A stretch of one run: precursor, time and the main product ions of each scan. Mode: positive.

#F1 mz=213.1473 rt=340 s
213.1439 ... 100%
195.1133 ... 28%
192.0106 ... 9%
191.9703 ... 9%
188.9247 ... 11%
177.0839 ... 10%
171.9633 ... 8%
158.9238 ... 3%
154.0804 ... 9%
151.9303 ... 8%
149.9449 ... 8%
132.9316 ... 6%
131.9468 ... 6%
123.0613 ... 8%
88.9512 ... 7%

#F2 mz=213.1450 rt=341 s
213.1446 ... 100%
202.0990 ... 6%
195.1243 ... 7%
190.9590 ... 11%
186.9550 ... 4%
172.9829 ... 6%
172.9574 ... 5%
167.0150 ... 5%
153.0137 ... 5%
152.9832 ... 4%
149.0015 ... 6%
142.0295 ... 7%
131.9290 ... 4%
118.9654 ... 4%
98.0125 ... 6%
84.9574 ... 4%

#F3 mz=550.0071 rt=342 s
540.5093 ... 33%
531.5274 ... 17%
531.5034 ... 17%
528.0057 ... 22%
527.4980 ... 29%
526.9966 ... 100%
526.7910 ... 16%
526.5057 ... 64%
510.4988 ... 32%
502.0162 ... 17%
499.0240 ... 21%
462.5519 ... 21%
454.9434 ... 15%
417.7110 ... 15%
285.1759 ... 16%
254.0259 ... 14%
151.9812 ... 16%
115.9614 ... 35%

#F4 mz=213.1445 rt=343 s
213.1456 ... 100%
207.0428 ... 8%
201.0891 ... 9%
191.9684 ... 10%
178.0348 ... 14%
176.0644 ... 7%
173.9605 ... 8%
172.0173 ... 7%
171.9927 ... 7%
170.9545 ... 8%
149.9448 ... 13%
131.9300 ... 16%
129.9384 ... 9%
125.9880 ... 7%
107.0814 ... 8%
101.0851 ... 8%
97.0981 ... 7%
89.0618 ... 15%

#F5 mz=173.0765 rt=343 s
173.0770 ... 100%
167.9484 ... 8%
158.9416 ... 13%
154.9625 ... 10%
153.9621 ... 11%
150.9625 ... 7%
149.9576 ... 8%
149.8886 ... 12%
149.0778 ... 8%
149.0031 ... 10%
133.0095 ... 11%
132.9570 ... 12%
132.9274 ... 7%
132.0005 ... 11%
131.9247 ... 17%
97.9896 ... 9%
90.8998 ... 9%
76.9303 ... 14%

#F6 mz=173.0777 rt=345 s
173.0766 ... 100%
155.0318 ... 7%
150.0121 ... 13%
149.9395 ... 14%
145.0985 ... 7%
145.0641 ... 10%
140.0193 ... 9%
131.9997 ... 6%
131.9274 ... 30%
125.9655 ... 7%
121.0086 ... 15%
104.0008 ... 5%
102.9998 ... 6%
94.9018 ... 8%
90.9001 ... 5%

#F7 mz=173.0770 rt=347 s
173.0768 ... 100%
167.9511 ... 10%
163.9725 ... 9%
157.1199 ... 5%
150.0088 ... 17%
149.9358 ... 10%
149.8485 ... 4%
142.9455 ... 8%
139.0199 ... 10%
135.0556 ... 12%
131.9266 ... 31%
129.0212 ... 11%

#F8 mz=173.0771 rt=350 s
173.0762 ... 100%
170.9591 ... 8%
162.0443 ... 15%
154.1337 ... 9%
150.0301 ... 10%
132.9478 ... 6%
132.0005 ... 18%
131.9292 ... 60%
129.9755 ... 10%
121.9926 ... 5%
121.0552 ... 14%
114.1216 ... 10%
113.1292 ... 12%

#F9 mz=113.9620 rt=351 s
113.9631 ... 100%
100.9404 ... 13%
90.9462 ... 20%
79.0142 ... 9%

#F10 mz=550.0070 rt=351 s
547.5567 ... 15%
538.5084 ... 15%
536.9991 ... 15%
531.5023 ... 45%
527.4944 ... 30%
526.9926 ... 100%
486.0110 ... 14%
484.9675 ... 16%
465.2124 ... 13%
458.0984 ... 12%
457.4521 ... 15%
434.1446 ... 12%
416.9684 ... 14%
401.8394 ... 15%
319.0288 ... 13%
262.9797 ... 13%
247.9416 ... 12%
141.1209 ... 12%

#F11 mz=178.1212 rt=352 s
178.1202 ... 100%
158.9944 ... 8%
156.9684 ... 6%
134.0119 ... 11%
132.0009 ... 7%
129.0644 ... 7%
122.0995 ... 6%
121.0634 ... 7%
119.0380 ... 12%
91.0524 ... 7%

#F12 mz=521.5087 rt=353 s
519.2092 ... 10%
517.3733 ... 11%
509.9921 ... 11%
507.4992 ... 24%
499.0086 ... 28%
498.4853 ... 100%
477.0038 ... 10%
475.9321 ... 12%
447.0852 ... 10%
423.9698 ... 10%
420.0596 ... 11%
413.9779 ... 10%
407.6552 ... 12%
396.7946 ... 9%
348.0344 ... 11%
276.9269 ... 10%
274.0244 ... 12%
99.9893 ... 13%

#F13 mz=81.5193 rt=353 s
79.0170 ... 100%
76.5105 ... 17%

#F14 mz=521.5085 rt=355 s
510.0110 ... 9%
507.9977 ... 12%
507.5031 ... 40%
500.9907 ... 10%
498.9899 ... 46%
498.4910 ... 100%
498.4424 ... 9%
489.4781 ... 17%
481.4681 ... 12%
457.4725 ... 14%
452.5090 ... 8%
444.4901 ... 9%
408.4655 ... 8%
383.2418 ... 8%
350.0321 ... 9%
335.1089 ... 10%
328.9921 ... 9%
321.7359 ... 10%

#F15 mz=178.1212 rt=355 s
178.1195 ... 100%
159.0109 ... 8%
156.0505 ... 9%
155.0101 ... 9%
154.9902 ... 8%
154.9437 ... 10%
133.0696 ... 5%
122.0691 ... 5%
116.9778 ... 8%
106.0617 ... 7%
98.9746 ... 19%
91.0507 ... 7%
84.9514 ... 5%

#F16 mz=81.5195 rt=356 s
79.5181 ... 12%
79.0175 ... 100%
77.7184 ... 16%

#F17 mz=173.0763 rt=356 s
173.0754 ... 100%
169.9511 ... 16%
168.9707 ... 18%
167.9733 ... 7%
161.0603 ... 10%
150.9660 ... 10%
150.0102 ... 11%
149.9369 ... 21%
142.9853 ... 14%
142.9449 ... 11%
133.9249 ... 5%
131.9302 ... 42%
118.9068 ... 7%
113.9596 ... 13%

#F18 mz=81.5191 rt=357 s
79.0168 ... 100%
76.5139 ... 18%

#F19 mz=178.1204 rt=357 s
178.1207 ... 100%
176.0076 ... 6%
158.9950 ... 4%
156.0685 ... 10%
133.0639 ... 4%
131.0006 ... 4%
120.0484 ... 5%
119.0484 ... 6%
98.9747 ... 7%
97.9871 ... 7%
91.0536 ... 5%

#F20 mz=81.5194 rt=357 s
79.0179 ... 100%
76.6181 ... 8%
76.5147 ... 30%

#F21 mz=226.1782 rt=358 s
226.1771 ... 100%
216.9660 ... 11%
203.0710 ... 15%
186.9990 ... 20%
182.1644 ... 11%
181.0237 ... 12%
179.0330 ... 13%
165.0496 ... 10%
162.8932 ... 10%
160.9872 ... 14%
158.9870 ... 11%
152.9814 ... 15%
142.9737 ... 11%
134.9938 ... 10%
130.9972 ... 10%
98.9732 ... 36%
97.0629 ... 10%
84.9596 ... 21%

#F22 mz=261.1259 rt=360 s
258.9275 ... 71%
254.9667 ... 53%
237.9721 ... 53%
228.0443 ... 51%
225.0069 ... 62%
223.9453 ... 62%
214.2191 ... 69%
211.2295 ... 51%
195.0191 ... 53%
178.0361 ... 53%
177.0040 ... 100%
165.0932 ... 47%
162.9576 ... 71%
158.9953 ... 91%
140.0051 ... 56%
138.9960 ... 69%
97.0270 ... 67%
80.9470 ... 64%

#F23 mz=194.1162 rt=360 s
194.1149 ... 100%
190.0504 ... 7%
189.0395 ... 6%
180.9892 ... 10%
178.0164 ... 12%
177.0861 ... 8%
174.9299 ... 10%
158.0517 ... 8%
152.9409 ... 10%
152.0501 ... 13%
149.0191 ... 8%
148.0391 ... 10%
142.9757 ... 6%
141.9647 ... 8%
136.0423 ... 14%
135.0399 ... 34%
134.9566 ... 8%
133.0003 ... 10%

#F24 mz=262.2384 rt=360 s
262.2381 ... 100%
222.0495 ... 13%
214.2141 ... 27%
203.0402 ... 12%
183.9468 ... 23%
179.2185 ... 7%
176.9847 ... 11%
140.9908 ... 12%
133.0997 ... 15%
131.9799 ... 25%
112.9881 ... 12%

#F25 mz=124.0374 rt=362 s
124.0370 ... 100%
119.9493 ... 2%
113.9623 ... 3%
110.9645 ... 2%
99.9466 ... 4%
81.0487 ... 2%
80.0520 ... 6%

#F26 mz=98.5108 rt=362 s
96.0095 ... 100%
87.0012 ... 85%
81.9577 ... 44%
77.9988 ... 51%

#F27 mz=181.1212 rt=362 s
181.1237 ... 100%
178.9900 ... 6%
171.9785 ... 5%
169.0678 ... 7%
164.1129 ... 5%
163.1148 ... 9%
158.0084 ... 17%
151.0575 ... 5%
142.0069 ... 6%
141.0766 ... 5%
139.9982 ... 22%
139.1027 ... 6%
135.1144 ... 12%
129.9918 ... 5%
116.9822 ... 16%
111.0417 ... 5%
98.9735 ... 29%
98.9443 ... 5%

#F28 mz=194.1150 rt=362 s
194.1141 ... 100%
188.0560 ... 10%
174.7863 ... 7%
172.1014 ... 11%
170.0130 ... 7%
169.0078 ... 12%
164.9859 ... 5%
157.0088 ... 9%
153.9783 ... 8%
152.9423 ... 5%
150.9997 ... 7%
150.9304 ... 7%
149.9680 ... 6%
136.9765 ... 7%
135.0437 ... 21%
101.9497 ... 7%
99.9863 ... 15%
89.0593 ... 9%

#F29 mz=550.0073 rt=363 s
540.5234 ... 19%
538.5070 ... 24%
537.9997 ... 27%
531.5248 ... 37%
527.4924 ... 38%
526.9921 ... 100%
526.9130 ... 32%
526.5061 ... 32%
519.4950 ... 19%
509.9865 ... 28%
502.8726 ... 21%
470.0255 ... 16%
460.2760 ... 28%
376.9438 ... 17%
305.0396 ... 16%
304.7322 ... 15%
166.9466 ... 15%
115.9563 ... 82%

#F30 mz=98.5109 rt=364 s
96.0076 ... 100%
79.0171 ... 41%
77.9979 ... 61%

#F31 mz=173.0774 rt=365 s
173.0759 ... 100%
156.9670 ... 5%
156.0614 ... 7%
150.0145 ... 8%
149.9376 ... 13%
143.9633 ... 8%
141.1243 ... 6%
131.9266 ... 20%
130.9877 ... 5%
130.9278 ... 6%
129.9767 ... 6%
121.0033 ... 8%

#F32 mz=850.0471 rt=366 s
850.0523 ... 26%
846.3782 ... 9%
809.0435 ... 8%
809.0157 ... 7%
808.0039 ... 100%
807.8989 ... 7%
676.9735 ... 7%
675.9724 ... 13%
655.9740 ... 10%
563.9587 ... 12%
529.2245 ... 7%
445.9955 ... 5%
316.1268 ... 5%
279.0727 ... 5%
238.9489 ... 7%
236.9557 ... 5%
189.0680 ... 6%
80.9467 ... 5%

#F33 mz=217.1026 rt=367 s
217.1028 ... 100%
212.9974 ... 6%
210.9765 ... 8%
195.0266 ... 6%
191.9767 ... 8%
185.0632 ... 11%
176.9558 ... 10%
176.0239 ... 7%
164.1476 ... 9%
156.9808 ... 7%
133.9571 ... 7%
133.9275 ... 8%
123.9803 ... 8%
116.9831 ... 6%
116.9220 ... 12%
98.9700 ... 7%
97.9896 ... 10%
95.0149 ... 7%

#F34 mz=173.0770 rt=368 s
173.0755 ... 100%
163.0088 ... 9%
151.9320 ... 6%
150.0340 ... 8%
150.0156 ... 6%
149.9347 ... 10%
134.0113 ... 6%
132.9545 ... 10%
131.9941 ... 15%
131.9265 ... 24%
131.0524 ... 6%
113.0334 ... 6%
108.9080 ... 4%
100.9905 ... 7%
100.1186 ... 12%
99.9017 ... 11%

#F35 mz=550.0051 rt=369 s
540.4965 ... 22%
531.5027 ... 53%
527.1920 ... 19%
526.9846 ... 100%
526.5067 ... 27%
503.0262 ... 17%
489.0462 ... 17%
488.9892 ... 22%
481.1689 ... 21%
386.4774 ... 18%
303.9449 ... 24%
229.9166 ... 21%
184.0645 ... 16%
175.0531 ... 16%
154.9325 ... 16%
133.9698 ... 17%
131.0015 ... 30%
115.9591 ... 25%

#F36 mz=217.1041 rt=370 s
217.1025 ... 100%
215.1059 ... 4%
202.0705 ... 4%
195.0110 ... 7%
192.9725 ... 6%
189.0834 ... 6%
185.0394 ... 9%
177.0037 ... 4%
176.9620 ... 7%
175.0872 ... 5%
166.0507 ... 6%
164.9960 ... 5%
160.9767 ... 5%
158.0111 ... 13%
154.9294 ... 6%
139.9994 ... 9%
133.9300 ... 10%
98.9720 ... 16%

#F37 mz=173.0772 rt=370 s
173.0773 ... 100%
166.9852 ... 7%
165.0542 ... 6%
161.0444 ... 8%
155.9708 ... 5%
151.9343 ... 7%
150.0156 ... 20%
149.9494 ... 6%
143.9482 ... 9%
140.9584 ... 7%
133.9236 ... 9%
132.0049 ... 17%
131.9325 ... 33%
130.9889 ... 7%
119.9046 ... 4%
117.9941 ... 9%
92.8966 ... 5%
90.9013 ... 6%

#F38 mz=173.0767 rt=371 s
173.0775 ... 100%
170.0444 ... 11%
167.9496 ... 11%
166.9461 ... 8%
161.0527 ... 9%
157.0266 ... 10%
155.9624 ... 9%
150.9658 ... 11%
149.9386 ... 10%
148.9983 ... 20%
132.8911 ... 10%
131.9996 ... 17%
131.9521 ... 9%
131.9287 ... 19%
130.9913 ... 8%
108.9793 ... 8%
108.9154 ... 7%
100.9871 ... 7%

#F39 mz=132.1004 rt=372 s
132.1017 ... 100%
102.9936 ... 10%
98.0116 ... 4%
88.0106 ... 9%
86.0919 ... 45%
78.9985 ... 9%

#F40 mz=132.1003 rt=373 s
132.0991 ... 51%
122.0210 ... 5%
121.9601 ... 7%
110.0266 ... 12%
100.9889 ... 16%
86.0945 ... 100%
81.0605 ... 5%

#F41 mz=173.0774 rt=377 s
173.0755 ... 100%
155.9754 ... 15%
153.0159 ... 9%
150.9689 ... 8%
150.0058 ... 12%
149.9580 ... 10%
149.0043 ... 13%
146.9946 ... 12%
136.0216 ... 12%
131.9269 ... 26%
131.8650 ... 19%

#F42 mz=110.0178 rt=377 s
98.0133 ... 22%
96.0079 ... 32%
90.0503 ... 9%
87.0030 ... 100%
78.9975 ... 13%
77.9938 ... 11%

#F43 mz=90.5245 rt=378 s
88.0203 ... 8%
87.0023 ... 100%
79.0176 ... 31%

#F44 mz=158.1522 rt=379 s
158.1523 ... 100%
140.9951 ... 7%
133.9700 ... 5%
131.0808 ... 3%
125.0322 ... 7%
124.9761 ... 6%
116.9683 ... 5%
115.9547 ... 6%
103.0899 ... 5%
98.9727 ... 24%
95.0848 ... 6%

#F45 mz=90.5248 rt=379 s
88.0214 ... 10%
87.5062 ... 9%
87.4932 ... 9%
87.0032 ... 100%
82.9953 ... 10%
78.5001 ... 13%

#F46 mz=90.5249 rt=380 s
89.0147 ... 11%
88.0234 ... 41%
87.0021 ... 100%
79.0165 ... 21%
78.9974 ... 26%
77.9972 ... 16%

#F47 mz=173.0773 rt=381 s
173.0773 ... 100%
167.9677 ... 9%
167.0098 ... 8%
161.0670 ... 9%
150.9652 ... 8%
150.0153 ... 15%
149.9396 ... 16%
144.0637 ... 12%
132.0055 ... 11%
131.9311 ... 5%
126.9627 ... 8%
122.0186 ... 7%
113.9373 ... 8%
112.9763 ... 4%
104.0046 ... 17%
86.0941 ... 7%

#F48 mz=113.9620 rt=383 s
113.9615 ... 100%
90.9471 ... 18%

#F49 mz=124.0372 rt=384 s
124.0378 ... 100%
113.9655 ... 3%
108.0188 ... 1%
106.0284 ... 2%
102.9465 ... 1%
83.0596 ... 1%
80.0571 ... 3%
78.0473 ... 2%
78.0341 ... 2%

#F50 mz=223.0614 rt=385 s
223.0641 ... 100%
209.1162 ... 13%
209.0159 ... 14%
207.0300 ... 65%
195.0194 ... 10%
182.9583 ... 10%
180.9816 ... 12%
180.0344 ... 18%
177.9507 ... 10%
165.0662 ... 11%
159.1092 ... 11%
158.0141 ... 15%
149.0231 ... 10%
141.9573 ... 11%
140.9974 ... 11%
123.9907 ... 15%
122.9502 ... 12%
119.0477 ... 20%

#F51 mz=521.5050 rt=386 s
519.3064 ... 12%
514.2130 ... 16%
507.9915 ... 12%
507.4919 ... 46%
499.0188 ... 30%
498.4872 ... 100%
471.9062 ... 12%
470.0645 ... 17%
441.1721 ... 12%
434.6833 ... 11%
431.9137 ... 17%
387.9248 ... 11%
382.9377 ... 14%
368.9832 ... 14%
326.9064 ... 11%
303.0210 ... 11%
139.0167 ... 11%
99.9815 ... 12%

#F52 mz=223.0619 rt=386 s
223.0617 ... 100%
211.0195 ... 15%
209.0091 ... 50%
207.0267 ... 51%
200.9856 ... 15%
199.9878 ... 16%
199.0970 ... 15%
195.0158 ... 13%
193.0197 ... 15%
192.0070 ... 15%
183.0120 ... 13%
182.0464 ... 14%
180.0205 ... 18%
176.9707 ... 13%
164.9227 ... 14%
163.0365 ... 13%
139.9882 ... 14%
98.9742 ... 12%

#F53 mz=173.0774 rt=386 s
171.0071 ... 57%
162.0589 ... 57%
161.0483 ... 36%
156.9715 ... 18%
152.0844 ... 41%
151.9367 ... 23%
150.0130 ... 100%
149.9337 ... 81%
137.9620 ... 31%
134.9642 ... 36%
133.9293 ... 46%
132.8861 ... 26%
131.9295 ... 92%
121.0069 ... 23%
109.9648 ... 34%
104.9873 ... 15%
97.9917 ... 38%
90.9007 ... 73%

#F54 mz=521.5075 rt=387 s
519.0008 ... 12%
510.0000 ... 12%
507.5074 ... 18%
498.4918 ... 100%
487.4988 ... 12%
473.0544 ... 14%
455.0287 ... 11%
442.4843 ... 12%
424.4286 ... 12%
413.1386 ... 13%
403.9489 ... 17%
401.0449 ... 14%
369.2390 ... 12%
345.1432 ... 12%
341.1864 ... 12%
340.9413 ... 12%
336.0475 ... 12%
161.1293 ... 17%

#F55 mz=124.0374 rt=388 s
124.0376 ... 100%
122.0227 ... 1%
115.9399 ... 1%
113.9625 ... 13%
96.0426 ... 2%
81.0674 ... 1%
80.0450 ... 1%

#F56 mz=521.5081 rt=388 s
512.5638 ... 14%
510.0052 ... 23%
507.4897 ... 58%
498.9873 ... 24%
498.4901 ... 100%
490.7967 ... 15%
483.1896 ... 13%
477.7647 ... 16%
461.1828 ... 13%
441.8189 ... 14%
439.1006 ... 18%
395.4759 ... 20%
360.3835 ... 13%
341.3556 ... 18%
328.9404 ... 14%
294.9524 ... 13%
247.9262 ... 13%
246.9229 ... 20%

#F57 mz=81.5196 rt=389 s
79.0170 ... 100%

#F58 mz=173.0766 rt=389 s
173.0782 ... 100%
171.0113 ... 9%
170.9793 ... 11%
167.0124 ... 8%
155.1439 ... 13%
154.9616 ... 10%
152.0349 ... 13%
151.9415 ... 9%
150.0085 ... 12%
149.9390 ... 15%
135.1186 ... 10%
132.9545 ... 12%
132.0018 ... 22%
131.9324 ... 23%
130.0593 ... 8%
125.9858 ... 9%
121.0051 ... 11%
90.8980 ... 9%

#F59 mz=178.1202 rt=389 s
178.1207 ... 100%
172.0165 ... 17%
159.1185 ... 13%
155.9882 ... 12%
155.9294 ... 9%
135.9220 ... 7%
126.1129 ... 17%
119.0490 ... 25%
116.0025 ... 14%
99.9728 ... 16%
97.9862 ... 10%
91.0479 ... 9%
82.9844 ... 20%

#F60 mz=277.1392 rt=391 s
277.1393 ... 100%
275.1575 ... 7%
257.9624 ... 7%
255.0284 ... 8%
249.0000 ... 7%
248.0718 ... 10%
246.1171 ... 9%
241.9896 ... 13%
234.9960 ... 7%
215.9777 ... 9%
212.9941 ... 7%
211.9858 ... 6%
201.0234 ... 7%
177.0122 ... 5%
150.9697 ... 7%
149.0167 ... 6%
140.9985 ... 7%
99.9829 ... 8%

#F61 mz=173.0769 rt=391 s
173.0780 ... 100%
161.0445 ... 11%
155.9722 ... 6%
150.0103 ... 6%
149.9610 ... 5%
149.9388 ... 19%
141.0363 ... 9%
133.1009 ... 9%
132.9982 ... 8%
132.9574 ... 6%
132.0005 ... 7%
131.9281 ... 17%
131.0253 ... 4%
130.0611 ... 8%
121.0049 ... 6%
111.1192 ... 6%
109.0995 ... 10%
90.9000 ... 5%

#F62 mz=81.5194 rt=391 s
79.0161 ... 100%
76.5141 ... 11%

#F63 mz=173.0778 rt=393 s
173.0755 ... 100%
168.9764 ... 11%
161.0539 ... 16%
149.9375 ... 9%
140.9829 ... 7%
140.9522 ... 11%
137.9638 ... 7%
137.1245 ... 6%
132.9293 ... 5%
132.0990 ... 7%
132.0053 ... 14%
131.9292 ... 15%
130.0588 ... 8%
117.0707 ... 6%
84.9593 ... 8%

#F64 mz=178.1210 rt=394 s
178.1202 ... 100%
159.0091 ... 13%
158.9719 ... 4%
153.9372 ... 6%
149.0039 ... 6%
140.9901 ... 10%
140.8873 ... 10%
135.9207 ... 6%
130.9976 ... 6%
126.9647 ... 8%
119.1124 ... 8%
119.0480 ... 17%
97.9907 ... 5%
91.0513 ... 4%

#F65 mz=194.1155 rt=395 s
194.1147 ... 100%
181.0001 ... 8%
169.1795 ... 11%
167.9240 ... 5%
153.9787 ... 7%
152.9489 ... 6%
142.9529 ... 7%
141.0007 ... 7%
140.1065 ... 5%
135.0406 ... 23%
125.9646 ... 7%
113.9365 ... 6%
105.0680 ... 8%
98.9832 ... 6%
80.9455 ... 8%

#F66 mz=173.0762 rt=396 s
173.0754 ... 100%
167.9426 ... 7%
164.0057 ... 8%
158.9860 ... 5%
154.9801 ... 12%
154.9628 ... 9%
154.0598 ... 7%
154.0414 ... 7%
150.9724 ... 8%
149.9357 ... 4%
148.9536 ... 10%
132.1005 ... 5%
132.0009 ... 19%
131.9296 ... 24%
130.9986 ... 10%
122.0107 ... 12%

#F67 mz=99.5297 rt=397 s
96.0060 ... 59%
89.0120 ... 21%
87.0039 ... 100%
79.0162 ... 34%
77.9977 ... 59%

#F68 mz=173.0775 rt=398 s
173.0776 ... 100%
167.9523 ... 5%
167.0152 ... 5%
150.0066 ... 8%
149.9608 ... 14%
149.9385 ... 16%
148.9484 ... 9%
145.1003 ... 4%
132.9963 ... 5%
132.9571 ... 21%
132.0009 ... 18%
131.9300 ... 38%
97.9867 ... 5%

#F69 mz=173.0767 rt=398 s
173.0759 ... 100%
154.9713 ... 12%
150.0150 ... 6%
149.9390 ... 19%
146.0746 ... 9%
143.0255 ... 10%
140.0246 ... 8%
132.9571 ... 8%
132.0058 ... 15%
131.9716 ... 5%
131.9268 ... 24%
130.9891 ... 6%
113.9842 ... 8%
88.0080 ... 7%
84.0792 ... 9%

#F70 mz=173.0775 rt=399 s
173.0759 ... 100%
156.0047 ... 10%
155.9708 ... 8%
154.9623 ... 6%
150.0146 ... 11%
149.9400 ... 4%
147.0305 ... 7%
132.9568 ... 8%
132.0023 ... 20%
131.9241 ... 11%
130.0567 ... 21%
127.0764 ... 10%
111.9763 ... 9%
108.9144 ... 8%

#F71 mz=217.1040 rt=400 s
217.1035 ... 100%
206.0970 ... 9%
204.0346 ... 4%
194.9818 ... 16%
192.9831 ... 9%
192.0619 ... 5%
176.9771 ... 6%
174.9448 ... 4%
173.9830 ... 6%
170.9857 ... 5%
163.0200 ... 6%
153.0824 ... 5%
151.9729 ... 5%
140.0022 ... 11%
137.1143 ... 5%
133.9214 ... 5%
131.0060 ... 9%
129.9921 ... 4%

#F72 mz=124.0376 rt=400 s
124.0380 ... 100%
121.0388 ... 2%
113.9611 ... 4%
106.0266 ... 2%
102.9655 ... 2%
100.9323 ... 2%
99.9462 ... 2%
90.9487 ... 2%
78.0346 ... 1%

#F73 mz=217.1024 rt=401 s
217.1022 ... 100%
213.9633 ... 8%
211.9841 ... 6%
204.9758 ... 8%
203.8693 ... 9%
195.0203 ... 8%
194.9909 ... 19%
182.9683 ... 6%
182.1034 ... 10%
176.9643 ... 9%
175.0282 ... 7%
169.9919 ... 8%
161.9789 ... 9%
158.9799 ... 7%
145.0939 ... 9%
134.1268 ... 6%
133.9283 ... 14%
83.0839 ... 9%

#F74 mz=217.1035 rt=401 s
217.1013 ... 100%
210.9731 ... 7%
206.0704 ... 8%
194.9874 ... 8%
194.0369 ... 6%
193.9677 ... 6%
180.0066 ... 9%
177.9559 ... 6%
176.9659 ... 10%
174.9535 ... 27%
158.0100 ... 10%
152.9730 ... 6%
151.9331 ... 5%
148.0036 ... 9%
139.9868 ... 9%
133.9280 ... 14%
130.9955 ... 8%
117.9735 ... 6%

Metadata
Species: Mus musculus
Mass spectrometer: maXis
Health: autism spectrum disorder model
Study: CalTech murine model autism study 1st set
